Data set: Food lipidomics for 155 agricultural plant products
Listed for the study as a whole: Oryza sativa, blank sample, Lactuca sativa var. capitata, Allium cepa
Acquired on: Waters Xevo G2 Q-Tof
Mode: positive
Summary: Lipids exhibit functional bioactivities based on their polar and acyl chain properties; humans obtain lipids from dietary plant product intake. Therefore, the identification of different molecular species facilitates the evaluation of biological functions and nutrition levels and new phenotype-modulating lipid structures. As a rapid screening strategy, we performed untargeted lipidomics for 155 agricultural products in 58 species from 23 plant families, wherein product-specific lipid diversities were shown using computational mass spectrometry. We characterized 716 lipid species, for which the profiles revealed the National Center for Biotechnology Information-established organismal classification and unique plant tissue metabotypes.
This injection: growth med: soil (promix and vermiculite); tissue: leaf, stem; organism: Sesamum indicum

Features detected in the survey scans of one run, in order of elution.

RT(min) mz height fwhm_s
0.23 746.3445 1.6e3 3
0.24 459.0869 4.9e4 5
0.24 642.2345 1.3e4 7
0.24 443.1115 9.6e3 5
0.24 517.0707 8.3e3 5
0.24 663.1664 6.0e3 5
0.24 802.3666 5.8e3 7
0.24 693.1745 3.9e3 5
0.24 672.2499 3.8e3 7
0.24 501.0959 2.2e3 7
0.24 788.3548 1.9e3 9
0.24 641.1640 1.8e3 8
0.27 479.1167 1.8e4 7
0.27 325.0907 1.3e4 7
0.27 471.1476 1.1e4 7
0.27 191.0712 7.2e3 7
0.27 317.0651 6.0e3 7
0.27 261.0967 3.4e3 8
0.27 493.1332 2.8e3 9
0.27 309.0956 2.4e3 7
0.27 213.0787 2.1e3 10
0.30 241.0708 7.9e4 8
0.30 163.0402 2.8e4 8
0.30 209.0453 2.4e4 9
0.30 209.0822 1.7e4 9
0.30 195.0662 1.3e4 8
0.30 181.0507 8.4e3 8
0.30 684.4265 7.0e3 9
0.30 243.0851 6.1e3 8
0.30 211.0616 5.3e3 8
0.30 224.0642 4.6e3 7
0.30 181.0869 4.0e3 8
0.30 177.0559 3.5e3 9
0.30 269.1020 3.0e3 7
0.30 225.0748 2.9e3 9
0.30 167.0706 2.7e3 7
0.30 271.1178 2.3e3 8
0.30 569.2186 1.8e3 9
0.30 139.0408 1.8e3 8
0.35 209.0459 8.8e3 10
